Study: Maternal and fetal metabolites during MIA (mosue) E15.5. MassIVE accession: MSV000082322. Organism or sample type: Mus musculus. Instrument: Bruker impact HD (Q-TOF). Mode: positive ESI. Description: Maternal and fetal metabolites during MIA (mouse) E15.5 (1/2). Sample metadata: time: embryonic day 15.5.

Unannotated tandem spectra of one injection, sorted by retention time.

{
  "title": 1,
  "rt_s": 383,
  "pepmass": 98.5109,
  "mz": [98.5110, 87.0022, 87.5052, 96.5096, 90.5083],
  "int": [10000, 3516, 1305, 1232, 942]
}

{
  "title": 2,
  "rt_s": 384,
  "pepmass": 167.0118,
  "mz": [125.9832, 84.9600, 135.0112, 124.0882, 120.0813, 158.0208, 142.9995, 97.9895, 142.9637, 102.9678, 131.0476, 151.0936, 120.9774, 155.0333, 149.0150, 143.9989, 164.0352, 145.0655],
  "int": [10000, 4194, 2390, 2097, 2000, 1902, 1415, 1366, 1171, 1122, 1122, 1073, 1024, 975, 927, 829, 732, 536]
}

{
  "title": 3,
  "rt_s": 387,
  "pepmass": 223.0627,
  "mz": [149.0205, 132.9527, 98.9746, 102.9686, 164.9786, 89.0589, 208.0342, 159.9654, 151.0201, 177.0141, 200.9713, 134.9953, 163.0366, 181.0343, 97.0515, 121.1007, 140.9904, 178.1236, 198.9909, 207.0327, 182.9020, 190.9963, 199.9944],
  "int": [10000, 8628, 7257, 6471, 6471, 6276, 5885, 5690, 5490, 5295, 5295, 4904, 4709, 4709, 4314, 4314, 4314, 4119, 4119, 3923, 3531, 3531, 3138]
}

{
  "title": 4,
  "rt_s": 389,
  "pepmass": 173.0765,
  "mz": [173.0774, 131.9281, 149.9293, 170.0439, 100.9873, 155.0671, 171.0598, 154.0881, 122.0253, 150.9514, 163.0443, 132.8870, 167.0402, 167.9487, 131.9091],
  "int": [10000, 1345, 1085, 998, 889, 846, 825, 737, 694, 607, 542, 521, 521, 499, 456]
}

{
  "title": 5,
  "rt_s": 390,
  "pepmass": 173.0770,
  "mz": [173.0776, 149.9371, 150.0125, 132.9558, 146.9942, 134.9409, 167.0152, 118.0806, 136.1178, 155.9702, 149.9134, 130.1560],
  "int": [10000, 2815, 1968, 1147, 820, 765, 656, 574, 547, 547, 492, 437]
}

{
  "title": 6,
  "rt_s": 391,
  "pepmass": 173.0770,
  "mz": [173.0760, 149.9451, 131.9255, 132.0000, 143.9985, 145.9617, 139.9401, 159.9881, 148.9966, 156.9910, 130.9608, 154.0299, 90.9015, 155.1046, 150.0078, 114.0519],
  "int": [10000, 3716, 1534, 1175, 911, 743, 720, 695, 671, 551, 528, 528, 504, 504, 384, 336]
}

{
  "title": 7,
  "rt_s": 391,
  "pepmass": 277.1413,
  "mz": [277.1413, 229.9979, 140.0005, 211.9821, 184.9942, 197.9589, 175.0389, 267.0510, 83.0503, 217.0072, 237.0500, 201.0157, 252.0168, 252.9965, 260.1633, 217.1233, 133.9638, 134.9991, 192.0897, 215.9860, 255.9305, 219.0910, 152.0562],
  "int": [10000, 1802, 1508, 1508, 1434, 1360, 1177, 1177, 992, 992, 992, 919, 883, 883, 883, 809, 735, 735, 735, 662, 662, 625, 588]
}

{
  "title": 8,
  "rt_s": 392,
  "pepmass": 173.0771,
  "mz": [173.0767, 149.9600, 171.1472, 131.9284, 91.9081, 131.9997, 115.0573, 157.0011, 128.9850, 150.9682, 137.9628, 138.0910, 84.9586, 156.9602, 155.0751],
  "int": [10000, 1722, 1686, 1461, 1311, 1273, 974, 974, 936, 936, 899, 899, 861, 637, 599]
}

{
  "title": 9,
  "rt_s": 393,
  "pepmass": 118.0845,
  "mz": [118.0851, 98.9738, 114.9465, 116.0816],
  "int": [10000, 1552, 467, 411]
}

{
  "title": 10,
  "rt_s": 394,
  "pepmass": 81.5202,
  "mz": [79.0180, 76.5140, 78.0881, 79.3115, 79.1433, 78.7615],
  "int": [10000, 2452, 796, 796, 764, 446]
}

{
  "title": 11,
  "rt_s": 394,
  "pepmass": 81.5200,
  "mz": [79.0171, 77.5367, 79.5172, 76.5172, 75.0096],
  "int": [10000, 2434, 2236, 1974, 1644]
}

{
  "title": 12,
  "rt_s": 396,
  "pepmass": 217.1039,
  "mz": [217.1031, 139.9992, 130.9992, 190.0855, 204.1131, 112.9134, 205.0668, 85.0596, 134.9638, 146.9962, 116.9808, 155.9720, 144.0150, 176.9753, 157.0955, 174.9689, 116.1050, 173.9441, 191.9764, 195.0759, 159.0038, 194.9799, 137.9962, 132.9570, 149.0155, 212.9890, 158.0123, 176.9925],
  "int": [10000, 1428, 1350, 1013, 961, 831, 831, 805, 805, 805, 779, 779, 753, 753, 728, 728, 675, 675, 675, 675, 649, 649, 598, 571, 545, 545, 493, 493]
}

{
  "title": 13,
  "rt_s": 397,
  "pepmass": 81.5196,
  "mz": [79.0176, 79.5213, 79.1926],
  "int": [10000, 539, 240]
}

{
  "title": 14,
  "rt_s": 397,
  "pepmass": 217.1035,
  "mz": [217.1031, 174.9532, 176.0255, 140.0011, 122.1101, 147.1212, 176.9741, 133.9276, 182.1534, 211.0016, 98.9729, 197.9881, 138.1349, 192.9758, 146.9959, 194.9856, 133.9655, 170.9960, 148.0791, 177.0038, 74.9297, 151.9328, 154.9398, 156.1378, 133.0462],
  "int": [10000, 1205, 815, 798, 577, 560, 526, 509, 458, 458, 441, 424, 391, 391, 374, 356, 340, 340, 323, 306, 289, 272, 272, 272, 187]
}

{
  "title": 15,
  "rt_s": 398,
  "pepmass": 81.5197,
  "mz": [79.0163, 76.5142],
  "int": [10000, 2915]
}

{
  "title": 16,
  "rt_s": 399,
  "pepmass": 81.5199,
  "mz": [79.0178],
  "int": [10000]
}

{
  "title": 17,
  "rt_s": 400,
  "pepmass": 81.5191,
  "mz": [79.0173],
  "int": [10000]
}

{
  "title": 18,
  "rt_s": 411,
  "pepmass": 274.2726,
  "mz": [274.2704, 256.2611, 252.9066, 250.0953, 118.0010, 231.0531, 178.0919, 197.1513, 199.0890, 134.9989, 89.0749, 143.0023, 199.0257, 150.1088, 88.0771, 158.0071, 268.9268, 167.0387, 139.0150, 145.1185, 253.0005, 214.1058, 210.8770],
  "int": [10000, 1754, 1381, 1194, 1119, 1119, 1045, 1045, 1045, 1008, 933, 895, 895, 858, 821, 821, 821, 709, 671, 671, 634, 597, 522]
}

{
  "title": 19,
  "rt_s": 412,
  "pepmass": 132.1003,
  "mz": [132.1010, 86.0945, 110.0249, 104.0082, 92.9041, 111.0224, 117.9390],
  "int": [10000, 5332, 1544, 1509, 947, 877, 491]
}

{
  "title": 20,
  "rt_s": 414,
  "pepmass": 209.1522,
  "mz": [209.1548, 143.9956, 192.1426, 128.1160, 134.0115, 131.9921, 137.9859, 144.9533, 150.0686, 162.0113, 120.9384, 149.0576, 197.0903, 98.0601, 191.0300, 84.9596, 165.1172, 184.9845, 127.0576, 167.0107, 141.0323, 151.0339, 182.1061, 166.9827, 151.8938],
  "int": [10000, 1837, 1484, 1343, 1307, 1201, 1131, 1060, 1060, 1060, 989, 989, 954, 919, 883, 813, 813, 813, 778, 778, 742, 707, 707, 671, 530]
}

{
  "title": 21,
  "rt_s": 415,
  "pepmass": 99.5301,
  "mz": [87.0044, 88.0207, 88.0043, 96.0041, 98.0053, 89.0101],
  "int": [10000, 1810, 1659, 1609, 1408, 1156]
}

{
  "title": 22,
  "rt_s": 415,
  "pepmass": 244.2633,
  "mz": [244.2633, 176.0680, 187.0351, 102.9649, 131.0820, 147.0517, 143.9904, 177.9812, 120.0747, 215.0582, 226.0847, 217.0504, 203.0047, 169.0143, 215.0290, 200.0205, 113.0569, 208.1739],
  "int": [10000, 1262, 1194, 1092, 1024, 1024, 956, 853, 819, 819, 819, 785, 717, 682, 682, 546, 512, 410]
}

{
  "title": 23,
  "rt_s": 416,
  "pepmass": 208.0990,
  "mz": [204.1132, 160.0640, 178.0168, 175.1088, 162.0072, 190.1207, 190.1424, 164.0571, 194.0941, 195.2387, 181.1144, 204.0113, 126.0360, 184.9642, 150.0698, 154.9709, 171.0380, 180.0115, 125.9787, 161.0248, 161.9714, 143.9943, 185.0830],
  "int": [10000, 3921, 3760, 3521, 3201, 3120, 2881, 2561, 2400, 2321, 2240, 2080, 2000, 2000, 1920, 1760, 1680, 1680, 1600, 1520, 1520, 1281, 960]
}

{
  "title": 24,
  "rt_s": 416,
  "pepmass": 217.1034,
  "mz": [217.1041, 98.9763, 199.0299, 137.0310, 181.9812, 116.9878, 151.9411, 193.0021, 108.0216, 151.9636, 158.9973, 194.0332, 176.9474, 177.0054, 99.9864, 126.0509, 139.9941, 158.0080, 134.8874, 159.0801, 176.0137, 177.1693, 174.9405, 107.0824, 179.0355, 194.9841, 130.9950, 175.0964],
  "int": [10000, 1444, 1117, 1035, 981, 872, 817, 817, 790, 790, 735, 735, 709, 681, 654, 654, 627, 627, 599, 599, 599, 599, 572, 545, 545, 518, 436, 327]
}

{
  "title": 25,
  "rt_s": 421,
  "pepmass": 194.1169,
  "mz": [194.1158, 135.0413, 170.9572, 170.9906, 124.0764, 184.0742, 161.0744, 180.9922, 187.2126, 170.0143, 121.0961, 152.9704, 125.0925, 151.9347],
  "int": [10000, 1932, 1895, 1666, 1477, 1477, 1439, 1401, 947, 871, 833, 833, 720, 682]
}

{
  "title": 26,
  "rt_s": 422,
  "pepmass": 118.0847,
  "mz": [118.0840, 94.9435, 93.0384, 98.9727, 106.9879],
  "int": [10000, 1024, 520, 352, 285]
}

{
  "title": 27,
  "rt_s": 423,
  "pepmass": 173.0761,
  "mz": [173.0762, 150.0129, 155.9680, 116.0052, 130.0587, 167.9530, 81.0681, 158.0774, 131.9277, 149.9576, 159.0196, 145.9556, 163.0919, 148.9731],
  "int": [10000, 1780, 1497, 961, 847, 763, 706, 621, 593, 593, 565, 480, 452, 424]
}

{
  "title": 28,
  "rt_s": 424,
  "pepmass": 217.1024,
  "mz": [217.1032, 176.9745, 141.0029, 140.0039, 151.9826, 175.8864, 175.9612, 84.9558, 129.0683, 194.9884, 132.9668, 159.0073, 107.0845, 196.0179, 175.9346, 176.9470, 189.9918, 209.9879, 156.9847, 169.9942, 173.9826, 135.9227],
  "int": [10000, 1870, 1117, 1013, 857, 831, 753, 728, 728, 701, 598, 598, 571, 571, 493, 493, 493, 493, 468, 442, 416, 390]
}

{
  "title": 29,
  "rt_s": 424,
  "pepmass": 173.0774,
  "mz": [173.0780, 132.0028, 142.9523, 97.0633, 127.9668, 171.0172, 135.9625, 114.9707, 130.0111, 149.9570, 137.0389, 84.0757, 132.8742, 150.0063, 133.9287, 149.0035, 131.9233, 132.9015, 150.9425],
  "int": [10000, 1042, 822, 762, 742, 701, 662, 621, 621, 621, 461, 441, 441, 441, 421, 421, 401, 401, 361]
}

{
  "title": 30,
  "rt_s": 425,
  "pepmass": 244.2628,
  "mz": [244.2615, 184.9374, 204.0224, 112.0457, 177.0146, 232.0379, 226.1730, 152.9446, 203.9948, 227.0898, 227.1776, 205.0004, 98.9716, 133.9815, 212.9967, 169.0046, 179.9078, 192.0153, 175.9695, 238.8024],
  "int": [10000, 2028, 1705, 1567, 1567, 1567, 1428, 1337, 1152, 1106, 1106, 1060, 1014, 968, 968, 876, 876, 829, 645, 553]
}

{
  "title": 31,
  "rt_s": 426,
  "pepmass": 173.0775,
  "mz": [173.0788, 149.9385, 131.9283, 132.8883, 140.0354, 161.0733, 152.1877, 116.0467, 132.9323, 126.0386, 132.9524, 161.0097, 155.9468, 132.0020, 150.0145, 132.9766, 159.0054, 137.9574, 111.0845],
  "int": [10000, 1619, 1175, 798, 798, 776, 754, 665, 621, 599, 599, 576, 554, 510, 510, 488, 421, 399, 355]
}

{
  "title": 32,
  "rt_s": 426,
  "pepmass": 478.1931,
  "mz": [478.1933, 297.1218, 300.0103, 201.1008, 375.0788, 423.0028, 326.0267, 181.0119, 452.3064, 457.1155, 316.9684, 435.9898, 329.2401, 336.7300, 388.0457, 284.0915, 148.0854, 184.1183, 343.9112, 244.9017, 208.1114, 422.9168, 449.1276, 273.8911, 294.0439, 401.1546, 424.2101, 441.1370],
  "int": [10000, 1886, 1492, 1448, 1360, 1360, 1316, 1272, 1272, 1228, 1184, 1184, 1140, 1140, 1140, 1096, 1053, 1053, 1053, 1009, 965, 965, 965, 921, 921, 877, 877, 877]
}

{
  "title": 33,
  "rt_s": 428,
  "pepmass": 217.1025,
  "mz": [217.1039, 151.9420, 98.9726, 98.9562, 176.9480, 207.0534, 213.0197, 133.9205, 140.0038, 193.9225, 129.0898, 133.9662, 195.0159, 152.8914, 139.0051, 174.9382, 127.9755, 129.9888],
  "int": [10000, 1005, 981, 724, 724, 654, 654, 631, 631, 608, 584, 537, 514, 491, 467, 421, 350, 350]
}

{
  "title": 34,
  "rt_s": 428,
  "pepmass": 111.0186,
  "mz": [87.0023, 97.0082, 99.0122, 88.0214, 97.0269, 88.0045, 82.9931, 79.0182, 78.9975, 77.9997, 100.0114, 106.0111, 93.0005, 108.0169, 91.1143],
  "int": [10000, 5435, 4783, 4619, 3479, 3262, 2554, 2228, 2065, 1957, 1902, 1740, 1522, 1196, 761]
}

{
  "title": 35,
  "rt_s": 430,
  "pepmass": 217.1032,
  "mz": [217.1036, 140.0032, 176.0225, 132.9642, 158.0103, 197.0068, 201.9932, 213.0583, 135.0754, 148.9704, 133.9303, 205.0071, 215.1285, 98.9740, 160.0806, 192.9704, 201.1528, 195.0214, 179.0662],
  "int": [10000, 1209, 1017, 902, 768, 614, 576, 480, 461, 461, 403, 403, 384, 365, 326, 326, 326, 307, 211]
}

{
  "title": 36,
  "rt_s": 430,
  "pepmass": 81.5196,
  "mz": [79.0165, 76.5144, 79.0887, 79.1288],
  "int": [10000, 944, 944, 692]
}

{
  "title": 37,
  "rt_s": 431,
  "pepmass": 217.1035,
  "mz": [217.1039, 134.9624, 177.0046, 157.0094, 176.0671, 144.0247, 133.9243, 142.9758, 169.9513, 153.9362, 174.9516, 152.9687, 176.9373, 144.9928, 155.9710, 175.0343, 139.9868, 175.0073, 170.9030],
  "int": [10000, 934, 764, 730, 662, 577, 492, 441, 441, 424, 424, 407, 391, 374, 356, 356, 323, 323, 255]
}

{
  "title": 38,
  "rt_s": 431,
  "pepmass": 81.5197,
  "mz": [79.0169, 76.5152, 76.4292, 76.5736, 76.7087, 76.6027],
  "int": [10000, 3364, 692, 566, 535, 503]
}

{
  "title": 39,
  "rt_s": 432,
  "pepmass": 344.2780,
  "mz": [344.2810, 285.2089, 189.0174, 256.9086, 325.2527, 291.9227, 165.1666, 310.0885, 265.0007, 151.9410, 202.1915, 112.9208, 234.9280, 123.1163, 215.1293, 286.1349, 151.0389, 85.0298, 240.2294, 278.9430, 300.0236, 200.0320, 258.0712, 314.0346, 201.1799, 283.1289, 296.9437, 311.0289],
  "int": [10000, 1299, 649, 619, 604, 559, 529, 514, 498, 483, 483, 468, 468, 453, 453, 453, 438, 408, 408, 408, 408, 393, 393, 378, 363, 363, 363, 363]
}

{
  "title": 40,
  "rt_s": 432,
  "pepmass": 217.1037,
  "mz": [217.1026, 153.9356, 133.9264, 116.9853, 176.1013, 141.0017, 174.9894, 116.1058, 167.0365, 206.0803, 196.9865, 97.9827, 135.9234, 174.9527, 176.9729, 117.1157, 177.0042, 209.1090, 212.9531, 136.0775, 205.0157],
  "int": [10000, 1155, 1003, 942, 942, 912, 851, 821, 821, 821, 790, 760, 729, 729, 669, 638, 638, 638, 638, 577, 547]
}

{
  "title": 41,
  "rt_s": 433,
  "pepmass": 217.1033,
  "mz": [217.1020, 140.0034, 194.9881, 195.0488, 192.8605, 135.9251, 142.9594, 185.0101, 205.0697, 177.9478, 133.9240, 128.0367, 134.9581, 105.0666, 133.9614, 158.0153, 199.0348, 196.9793, 179.0628, 193.9197, 174.9827, 132.9578, 159.0626, 176.9060, 98.9739, 153.9371],
  "int": [10000, 1663, 1158, 932, 907, 856, 831, 831, 806, 756, 731, 706, 680, 655, 630, 579, 579, 554, 504, 504, 453, 428, 428, 428, 403, 403]
}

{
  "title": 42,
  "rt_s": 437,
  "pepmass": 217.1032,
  "mz": [217.1038, 133.9284, 133.9840, 191.9725, 135.9239, 195.0266, 158.0065, 185.0717, 129.0684, 131.0370, 139.0100, 194.9832, 212.0875, 115.9549, 176.0608, 193.0229, 98.9758, 170.9485, 157.1024, 192.9979, 80.9443, 151.9266, 159.0059, 193.9708],
  "int": [10000, 1816, 1179, 1108, 991, 849, 825, 778, 707, 660, 660, 590, 566, 519, 495, 495, 472, 472, 448, 424, 401, 401, 401, 330]
}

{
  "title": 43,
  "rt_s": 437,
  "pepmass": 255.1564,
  "mz": [255.1549, 239.1660, 210.0304, 131.9542, 154.9772, 142.9570, 191.9487, 209.9809, 214.9920, 195.1401, 172.9512, 184.2254, 212.2357, 230.9965, 135.9689, 243.0221, 98.9734, 176.9678, 191.9989, 248.9890, 251.1118, 199.1715, 159.0024, 213.9632],
  "int": [10000, 1942, 1362, 1044, 1044, 928, 898, 782, 782, 696, 667, 667, 667, 667, 638, 609, 551, 551, 522, 522, 522, 493, 435, 406]
}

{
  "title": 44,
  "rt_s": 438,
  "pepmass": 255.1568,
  "mz": [255.1556, 213.0598, 189.0397, 132.9544, 211.1376, 201.0962, 216.9302, 220.9620, 137.9909, 158.9588, 195.1700, 84.9594, 218.0264, 150.9723, 235.1740, 239.1393, 204.0182, 242.1138, 209.9788, 140.9965, 233.0002, 172.0895],
  "int": [10000, 2212, 2166, 1890, 1567, 1337, 1337, 1337, 1245, 1245, 1198, 1152, 1106, 1060, 1014, 1014, 968, 968, 829, 737, 692, 553]
}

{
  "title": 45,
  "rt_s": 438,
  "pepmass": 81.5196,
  "mz": [79.0172, 76.5140, 77.0146, 78.2442],
  "int": [10000, 2698, 2698, 1031]
}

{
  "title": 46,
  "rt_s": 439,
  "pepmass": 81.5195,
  "mz": [79.0174, 76.5143],
  "int": [10000, 2140]
}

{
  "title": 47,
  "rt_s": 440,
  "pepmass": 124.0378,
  "mz": [124.0383, 122.0440, 91.0279, 121.0355, 79.0168, 84.9467, 113.0333, 80.0508, 99.9374, 77.0379, 102.9653, 105.1072, 113.9555],
  "int": [10000, 153, 135, 124, 120, 120, 117, 113, 109, 84, 80, 66, 55]
}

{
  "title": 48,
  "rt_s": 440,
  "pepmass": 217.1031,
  "mz": [217.1024, 183.0055, 199.1674, 181.1341, 197.0967, 74.9354, 133.9860, 147.0759, 81.0721, 177.0130, 134.9949, 158.0181, 133.9315, 171.1317, 155.9616, 98.9705, 211.9250, 134.8832, 158.9758, 116.9817, 169.0699, 176.9694, 198.9458, 174.9569, 139.9941, 171.9678],
  "int": [10000, 1088, 1088, 928, 928, 875, 875, 849, 796, 769, 743, 743, 690, 690, 637, 557, 557, 530, 504, 478, 478, 478, 478, 451, 398, 345]
}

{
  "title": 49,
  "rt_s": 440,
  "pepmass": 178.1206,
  "mz": [178.1203, 159.0076, 119.0481, 128.9879, 155.9712, 91.0524, 96.0625, 134.9999, 172.9427],
  "int": [10000, 1226, 1038, 944, 849, 818, 660, 629, 535]
}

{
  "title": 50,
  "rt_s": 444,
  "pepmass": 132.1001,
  "mz": [132.1004, 86.0948, 99.0191, 88.0101, 110.0137, 129.0327, 98.0168, 121.9598],
  "int": [10000, 4937, 977, 771, 771, 617, 565, 411]
}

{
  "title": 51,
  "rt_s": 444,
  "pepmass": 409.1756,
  "mz": [409.1758, 356.0182, 326.9166, 328.9823, 363.2577, 182.0791, 323.0102, 390.8934, 407.2081, 145.0500, 265.0220, 219.0692, 237.9905, 349.1905, 140.9829, 233.1610, 133.1001, 265.0691, 309.1658, 219.8892, 255.9773, 365.0218, 371.2542, 304.1202, 121.0997, 225.0397, 341.1586, 369.0795],
  "int": [10000, 1302, 1271, 1172, 1140, 1042, 977, 977, 977, 912, 912, 880, 880, 880, 847, 847, 814, 814, 814, 782, 782, 782, 782, 749, 717, 717, 717, 684]
}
